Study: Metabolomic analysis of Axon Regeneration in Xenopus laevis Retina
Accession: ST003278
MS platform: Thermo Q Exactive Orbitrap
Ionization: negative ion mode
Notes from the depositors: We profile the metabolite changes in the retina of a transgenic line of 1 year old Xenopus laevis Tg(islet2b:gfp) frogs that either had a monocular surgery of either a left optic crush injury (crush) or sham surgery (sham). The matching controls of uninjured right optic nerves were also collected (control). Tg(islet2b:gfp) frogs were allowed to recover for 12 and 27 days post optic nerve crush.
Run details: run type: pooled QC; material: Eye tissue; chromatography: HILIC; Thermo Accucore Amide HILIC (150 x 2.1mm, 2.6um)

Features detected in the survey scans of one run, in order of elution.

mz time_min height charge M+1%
144.9224 0.62 1.7e4 - -
256.0494 0.62 1.6e4 - -
287.1514 0.62 1.4e4 - -
119.9458 0.62 1.2e4 - -
223.0020 0.62 1.2e4 - -
197.8121 0.62 1.2e4 - -
148.9488 0.62 1.2e4 - -
121.0032 0.62 1.1e4 - -
159.8444 0.62 1.1e4 - -
287.0780 0.62 1.0e4 - -
209.0612 0.62 9.6e3 - -
137.0233 0.62 9.3e3 - -
115.0025 0.62 9.1e3 - -
209.9485 0.62 9.1e3 - -
173.0048 0.62 9.0e3 - -
195.8152 0.62 8.5e3 - -
387.2305 0.62 8.3e3 - -
117.0194 0.62 7.7e3 - -
153.8676 0.62 7.5e3 - -
131.0352 0.62 7.4e3 - -
224.0769 0.62 6.9e3 - -
263.1150 0.62 6.8e3 - -
238.0928 0.62 6.2e3 - -
134.8935 0.62 6.2e3 - -
224.9988 0.62 6.2e3 - -
373.2148 0.62 5.8e3 - -
115.9195 0.62 5.7e3 - -
158.0713 0.62 5.6e3 - -
199.8092 0.62 5.6e3 - -
160.9753 0.62 5.2e3 - -
276.1102 0.62 4.9e3 - -
248.9730 0.62 4.6e3 - -
218.1294 0.62 4.5e3 - -
175.9678 0.62 4.2e3 - -
211.0581 0.62 3.8e3 - -
116.0027 0.62 3.8e3 - -
258.0464 0.62 3.7e3 - -
330.0919 0.62 3.6e3 - -
113.0014 0.62 3.5e3 - -
173.1075 0.62 3.5e3 - -
215.1316 0.62 3.1e3 - -
482.0932 0.62 3.1e3 - -
254.0120 0.62 2.6e3 - -
223.0985 0.62 2.5e3 - -
173.0843 0.66 1.0e5 1 15
432.0963 0.66 1.5e4 - -
102.9555 0.66 1.2e4 - -
220.0998 0.66 8.4e3 - -
170.9433 0.66 6.7e3 - -
249.0991 0.66 6.3e3 - -
279.0558 0.66 3.9e3 - -
91.0087 0.66 2.2e3 - -
142.8956 0.69 9.5e4 - -
125.8991 0.69 9.1e4 - -
180.9723 0.69 7.1e4 - -
180.8988 0.69 6.6e4 - -
305.9632 0.69 6.0e4 1 8
125.8980 0.69 5.3e4 - -
129.9747 0.69 4.8e4 - -
189.9309 0.69 4.6e4 - -
146.9376 0.69 4.2e4 - -
235.9258 0.69 4.0e4 - -
186.0012 0.69 4.0e4 - -
128.9585 0.69 3.8e4 - -
248.9603 0.69 3.6e4 - -
146.9073 0.69 3.3e4 - -
127.8962 0.69 2.9e4 - -
146.9650 0.69 2.2e4 - -
182.8959 0.69 2.1e4 - -
309.9582 0.69 2.1e4 - -
316.9479 0.69 2.0e4 - -
118.0134 0.69 2.0e4 - -
214.8323 0.69 1.9e4 - -
137.0079 0.69 1.8e4 - -
146.8909 0.69 1.5e4 - -
136.9087 0.69 1.5e4 - -
148.9055 0.69 1.4e4 - -
179.9020 0.69 1.3e4 - -
258.9158 0.69 1.3e4 - -
326.8299 0.69 9.8e3 - -
100.9026 0.69 9.2e3 - -
145.9407 0.69 9.1e3 - -
207.9181 0.69 8.8e3 - -
225.8969 0.69 8.8e3 - -
132.8701 0.69 8.8e3 - -
172.0640 0.69 8.7e3 - -
196.9463 0.69 8.5e3 - -
238.9314 0.69 7.4e3 - -
264.9344 0.69 6.5e3 - -
124.9539 0.69 6.0e3 - -
269.9865 0.69 6.0e3 - -
248.8869 0.69 5.7e3 - -
332.9221 0.69 4.7e3 - -
163.9072 0.69 3.6e3 - -
161.8836 0.69 2.8e3 - -
310.7332 0.74 1.0e5 - -
316.7264 0.74 5.0e4 - -
248.8023 0.74 4.0e4 - -
144.8938 0.74 3.6e4 - -
229.7906 0.74 2.5e4 - -
144.8926 0.74 2.4e4 - -
98.9055 0.74 2.4e4 - -
158.8698 0.74 2.3e4 - -
293.1789 0.74 2.2e4 - -
267.7480 0.74 1.8e4 - -
177.8647 0.74 1.8e4 - -
231.8289 0.74 1.7e4 - -
192.9282 0.74 1.3e4 - -
210.8835 0.74 1.3e4 - -
336.8588 0.74 1.2e4 - -
188.9325 0.74 1.2e4 - -
100.9037 0.74 1.1e4 - -
139.8959 0.74 1.1e4 - -
197.8892 0.74 8.7e3 - -
214.8794 0.74 8.0e3 - -
102.9008 0.74 6.1e3 - -
318.7981 0.74 2.6e3 - -
179.8631 0.78 3.2e3 - -
234.7611 0.85 1.1e5 - -
257.7679 0.85 6.4e4 - -
142.8956 0.85 5.7e4 - -
267.8130 0.85 1.2e4 - -
269.8114 0.85 1.2e4 - -
187.8604 0.88 1.1e5 - -
189.8574 0.88 6.6e4 - -
164.0039 0.88 5.2e4 - -
236.7585 0.88 3.3e4 - -
308.9168 0.88 2.1e4 - -
132.8641 0.88 1.5e4 - -
191.8544 0.88 1.1e4 - -
199.8224 0.88 3.8e3 - -
172.8671 0.92 7.5e4 - -
438.2432 0.92 5.8e4 1 22
183.8477 0.92 5.0e4 - -
594.3221 0.92 4.6e4 1 31
182.8737 0.92 4.3e4 - -
203.8438 0.92 2.9e4 - -
228.8457 0.92 2.7e4 - -
216.8215 0.92 2.7e4 - -
271.1360 0.92 1.9e4 - -
197.7992 0.92 1.7e4 - -
126.8799 0.92 1.7e4 - -
310.9146 0.92 1.7e4 - -
215.8681 0.92 1.3e4 - -
174.8642 0.92 1.3e4 - -
211.0647 0.92 1.2e4 - -
197.7801 0.92 1.2e4 - -
206.7887 0.92 1.1e4 - -
195.8033 0.92 1.1e4 - -
128.8770 0.92 1.0e4 - -
185.8650 0.92 8.5e3 - -
217.8651 0.92 7.0e3 - -
90.9970 0.92 6.9e3 - -
208.7861 0.92 6.9e3 - -
466.2745 0.92 6.6e3 - -
480.2899 0.92 6.5e3 - -
75.0074 0.92 5.0e3 - -
179.8773 0.92 4.2e3 - -
168.8747 0.92 4.1e3 - -
141.8670 0.92 4.0e3 - -
203.7985 0.97 9.6e4 - -
257.8191 0.97 9.4e4 - -
82.9706 0.97 9.4e4 - -
255.8220 0.97 8.4e4 - -
166.8323 0.97 7.7e4 - -
498.2798 0.97 7.1e4 1 32
293.1794 0.97 6.9e4 1 13
241.7576 0.97 6.5e4 - -
309.1742 0.97 4.4e4 1 16
239.7601 0.97 4.3e4 - -
247.8096 0.97 3.9e4 - -
243.7551 0.97 3.7e4 - -
241.8232 0.97 3.6e4 - -
105.9592 0.97 3.3e4 - -
185.8448 0.97 3.2e4 - -
259.8162 0.97 3.0e4 - -
177.8440 0.97 2.6e4 - -
231.0707 0.97 2.5e4 - -
321.2105 0.97 2.0e4 - -
87.0022 0.97 2.0e4 - -
353.2003 0.97 1.9e4 - -
243.8204 0.97 1.9e4 - -
337.2055 0.97 1.9e4 - -
230.8428 0.97 1.8e4 - -
215.0727 0.97 1.8e4 - -
296.9896 0.97 1.8e4 - -
279.1635 0.97 1.6e4 - -
165.8356 0.97 1.6e4 - -
179.8791 0.97 1.6e4 - -
249.8079 0.97 1.6e4 - -
437.2215 0.97 1.5e4 - -
211.8304 0.97 1.3e4 - -
473.2824 0.97 1.2e4 - -
245.7522 0.97 1.2e4 - -
353.2159 0.97 1.1e4 - -
489.2776 0.97 1.1e4 - -
327.2330 0.97 1.1e4 - -
204.7910 0.97 1.1e4 - -
201.0569 0.97 1.0e4 - -
264.0084 0.97 9.7e3 - -
79.9556 0.97 9.2e3 - -
187.0058 0.97 8.7e3 - -
381.2317 0.97 8.6e3 - -
211.0275 0.97 8.5e3 - -
217.0419 0.97 8.3e3 - -
256.8218 0.97 7.3e3 - -
435.2057 0.97 7.3e3 - -
526.3108 0.97 6.9e3 - -
258.8190 0.97 6.4e3 - -
279.1270 0.97 6.2e3 - -
112.9521 0.97 6.1e3 - -
349.2418 0.97 5.3e3 - -
238.8580 0.97 5.3e3 - -
323.1898 0.97 5.3e3 - -
796.4788 0.97 4.3e3 - -
211.0177 1.01 1.1e5 1 8
231.9313 1.01 9.4e4 - -
309.1014 1.01 6.7e4 1 14
139.0060 1.01 5.1e4 - -
484.2640 1.01 4.8e4 1 25
289.7436 1.01 4.2e4 - -
287.7465 1.01 4.0e4 - -
199.8091 1.01 3.6e4 - -
188.9857 1.01 3.2e4 - -
186.0449 1.01 2.8e4 - -
269.1217 1.01 2.7e4 - -
512.2950 1.01 2.3e4 1 29
283.1373 1.01 2.1e4 - -
488.0744 1.01 2.0e4 1 30
213.9633 1.01 1.9e4 - -
172.9906 1.01 1.8e4 - -
136.9903 1.01 1.5e4 - -
470.2483 1.01 1.5e4 1 36
274.9625 1.01 1.4e4 - -
291.7408 1.01 1.3e4 - -
321.1741 1.01 1.2e4 - -
171.8702 1.01 1.1e4 - -
232.9315 1.01 9.9e3 - -
367.2312 1.01 9.4e3 - -
323.1686 1.01 9.4e3 - -
255.1059 1.01 9.3e3 - -
165.0219 1.01 9.2e3 - -
162.9019 1.01 8.5e3 - -
397.2264 1.01 8.1e3 - -
183.0107 1.01 8.0e3 - -
218.9629 1.01 6.9e3 - -
307.1949 1.01 6.8e3 - -
172.9097 1.01 6.7e3 - -
291.2000 1.01 6.0e3 - -
373.2384 1.01 5.5e3 - -
214.0763 1.01 5.2e3 - -
700.4365 1.01 5.0e3 - -
281.1427 1.01 5.0e3 - -
418.0717 1.01 4.9e3 - -
137.9855 1.01 4.9e3 - -
283.0216 1.01 4.9e3 - -
174.9862 1.01 4.4e3 - -
182.9962 1.06 7.3e4 - -
195.8141 1.06 6.6e4 - -
122.9746 1.06 4.8e4 - -
224.9706 1.06 3.7e4 - -
199.8081 1.06 3.3e4 - -
316.7390 1.06 2.9e4 - -
195.8163 1.06 2.7e4 - -
169.8732 1.06 2.3e4 - -
133.9907 1.06 2.0e4 - -
172.8294 1.06 1.7e4 - -
199.8105 1.06 1.5e4 - -
251.0957 1.06 1.5e4 - -
318.7372 1.06 1.4e4 - -
208.9339 1.06 1.4e4 - -
197.8813 1.06 1.3e4 - -
267.9528 1.06 1.3e4 - -
321.1026 1.06 1.2e4 - -
165.0184 1.06 1.2e4 - -
264.9998 1.06 9.1e3 - -
442.0902 1.06 9.1e3 - -
197.8358 1.06 9.1e3 - -
287.0021 1.06 8.8e3 - -
277.1842 1.06 8.1e3 - -
249.9420 1.06 7.7e3 - -
199.8803 1.06 7.1e3 - -
540.3266 1.06 6.8e3 - -
80.9635 1.06 6.7e3 - -
126.9517 1.06 6.4e3 - -
444.0873 1.06 6.0e3 - -
170.9782 1.06 5.7e3 - -
174.8270 1.06 5.7e3 - -
492.0687 1.06 5.7e3 - -
164.8992 1.06 5.1e3 - -
244.0283 1.11 2.8e4 - -
608.2902 1.11 9.3e3 - -
270.7510 1.11 6.8e3 - -
379.0410 1.11 6.7e3 - -
268.7530 1.11 4.6e3 - -
164.0039 1.13 9.2e4 - -
342.1194 1.13 8.3e4 1 15
195.8150 1.13 6.7e4 - -
197.8029 1.13 6.5e4 - -
206.0123 1.13 5.9e4 - -
248.9603 1.13 5.8e4 - -
126.9039 1.13 4.6e4 - -
434.2371 1.13 3.9e4 1 25
207.0116 1.13 3.5e4 - -
228.7984 1.13 3.5e4 - -
199.8004 1.13 3.3e4 - -
197.8007 1.13 3.3e4 - -
160.0065 1.13 2.9e4 - -
170.8324 1.13 2.7e4 - -
168.8355 1.13 2.4e4 - -
185.0271 1.13 1.9e4 - -
195.8176 1.13 1.7e4 - -
112.9876 1.13 1.7e4 - -
622.3055 1.13 1.6e4 1 44
410.2371 1.13 1.6e4 1 37
408.2214 1.13 1.5e4 - -
197.8342 1.13 1.3e4 - -
112.9963 1.13 1.3e4 - -
197.7775 1.13 1.3e4 - -
132.8692 1.13 1.3e4 - -
562.2690 1.13 1.2e4 - -
79.9557 1.13 1.2e4 - -
112.9716 1.13 1.2e4 - -
180.8128 1.13 1.2e4 - -
245.9471 1.13 1.2e4 - -
195.8370 1.13 1.1e4 - -
195.7814 1.13 1.1e4 - -
199.8118 1.13 9.2e3 - -
286.0886 1.13 8.8e3 - -
199.0064 1.13 8.6e3 - -
170.9434 1.13 8.5e3 - -
181.8381 1.13 8.3e3 - -
162.0220 1.13 7.9e3 - -
249.1528 1.13 7.2e3 - -
221.9023 1.13 7.2e3 - -
119.9749 1.13 6.9e3 - -
149.0057 1.13 6.4e3 - -
199.7752 1.13 5.9e3 - -
86.0058 1.13 5.5e3 - -
113.0008 1.13 5.4e3 - -
199.8319 1.13 5.4e3 - -
210.9311 1.13 5.4e3 - -
138.9695 1.13 4.9e3 - -
80.9631 1.13 4.6e3 - -
127.8688 1.13 4.4e3 - -
277.8211 1.13 4.1e3 - -
159.8443 1.18 1.0e5 - -
82.9706 1.18 8.8e4 - -
197.8119 1.18 8.4e4 - -
190.9999 1.18 7.5e4 - -
178.8147 1.18 6.1e4 - -
176.8165 1.18 4.8e4 - -
180.9723 1.18 4.8e4 - -
362.2371 1.18 4.6e4 1 17
388.2528 1.18 3.8e4 1 17
360.2215 1.18 2.7e4 - -
116.9274 1.18 2.3e4 - -
179.8412 1.18 2.1e4 - -
163.8461 1.18 2.1e4 - -
161.8490 1.18 2.1e4 - -
212.0559 1.18 2.0e4 - -
190.0035 1.18 1.8e4 - -
287.0780 1.18 1.7e4 - -
718.3482 1.18 1.7e4 1 48
180.8115 1.18 1.3e4 - -
157.8622 1.18 1.0e4 - -
209.9894 1.18 9.6e3 - -
187.0176 1.18 9.5e3 - -
273.8272 1.18 9.0e3 - -
390.2685 1.18 8.8e3 - -
121.0032 1.18 7.8e3 - -
182.8098 1.18 6.9e3 - -
436.2526 1.18 5.0e3 - -
386.2371 1.18 4.9e3 - -
865.5018 1.18 4.6e3 - -
183.9194 1.18 4.4e3 - -
594.2744 1.18 3.7e3 - -
167.8359 1.22 8.5e4 - -
169.8327 1.22 6.7e4 - -
84.9499 1.22 6.1e4 - -
128.9585 1.22 3.1e4 - -
171.8312 1.22 2.7e4 - -
102.9556 1.22 2.2e4 - -
256.0494 1.22 1.9e4 - -
197.7336 1.22 1.6e4 - -
171.8298 1.22 1.5e4 - -
195.7378 1.22 1.4e4 - -
134.8667 1.22 1.3e4 - -
112.9525 1.22 1.3e4 - -
134.8936 1.22 1.1e4 - -
250.1115 1.22 1.1e4 - -
275.8241 1.22 1.0e4 - -
173.8283 1.22 1.0e4 - -
335.7965 1.22 9.0e3 - -
159.8592 1.22 9.0e3 - -
380.0755 1.22 8.5e3 - -
333.7996 1.22 8.3e3 - -
148.9516 1.22 8.0e3 - -
264.9345 1.22 6.4e3 - -
258.0465 1.22 6.1e3 - -
